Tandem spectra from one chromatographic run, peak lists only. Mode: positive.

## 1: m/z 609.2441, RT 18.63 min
#MZ, I
221.126, 0.591
243.133, 1.000
276.210, 0.568
309.191, 0.705
421.273, 0.648

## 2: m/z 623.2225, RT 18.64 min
#MZ, I
437.229, 0.207
455.244, 0.188
479.328, 0.162
495.272, 0.436
573.214, 0.164
589.388, 0.220
605.242, 1.000
606.242, 0.368
607.248, 0.207
607.393, 0.494

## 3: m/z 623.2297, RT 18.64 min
#MZ, I
437.223, 0.182
479.270, 0.223
495.275, 0.229
496.263, 0.248
497.275, 0.189
546.209, 0.209
589.394, 0.244
605.238, 1.000
606.240, 0.371
607.396, 0.389

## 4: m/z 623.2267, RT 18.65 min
#MZ, I
437.243, 0.160
455.243, 0.555
479.282, 0.252
495.280, 0.399
497.295, 0.168
545.221, 0.361
589.404, 0.345
605.239, 1.000
606.246, 0.432
607.402, 0.623

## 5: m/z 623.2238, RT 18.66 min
#MZ, I
367.170, 0.128
437.228, 0.144
455.239, 0.185
495.278, 0.325
497.298, 0.150
545.210, 0.193
589.388, 0.176
605.236, 1.000
606.250, 0.334
607.421, 0.316

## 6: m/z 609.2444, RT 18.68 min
#MZ, I
145.105, 0.875
313.178, 1.000
313.298, 0.766

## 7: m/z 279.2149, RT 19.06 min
#MZ, I
67.055, 0.694
79.056, 0.140
81.069, 1.000
83.086, 0.076
91.052, 0.123
95.085, 0.788
107.088, 0.160
109.101, 0.443
123.117, 0.258
135.118, 0.124

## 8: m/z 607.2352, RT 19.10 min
#MZ, I
267.192, 0.862
329.261, 0.845
547.234, 1.000

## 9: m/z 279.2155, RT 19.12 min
#MZ, I
67.054, 0.732
69.070, 0.079
81.070, 1.000
82.073, 0.080
83.085, 0.091
93.070, 0.076
95.086, 0.755
107.086, 0.085
109.102, 0.428
123.117, 0.230

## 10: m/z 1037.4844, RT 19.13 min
#MZ, I
607.255, 1.000
607.440, 0.050
608.262, 0.313
608.433, 0.085
609.257, 0.117

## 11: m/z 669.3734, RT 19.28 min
#MZ, I
315.197, 0.237
353.115, 0.157
503.241, 0.176
505.264, 0.159
521.251, 1.000
522.253, 0.354
523.266, 0.281
633.370, 0.383
634.383, 0.233
651.384, 0.291

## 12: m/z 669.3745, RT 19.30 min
#MZ, I
481.219, 0.153
503.238, 0.313
505.266, 0.175
521.253, 1.000
522.254, 0.500
523.270, 0.467
524.292, 0.117
633.380, 0.466
634.383, 0.296
651.386, 0.217

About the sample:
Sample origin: Eremophila undulata
Instrument: micrOTOF-Q II
Material: leaf extract
Setting: eremean
Phylogenetic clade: h14
Study: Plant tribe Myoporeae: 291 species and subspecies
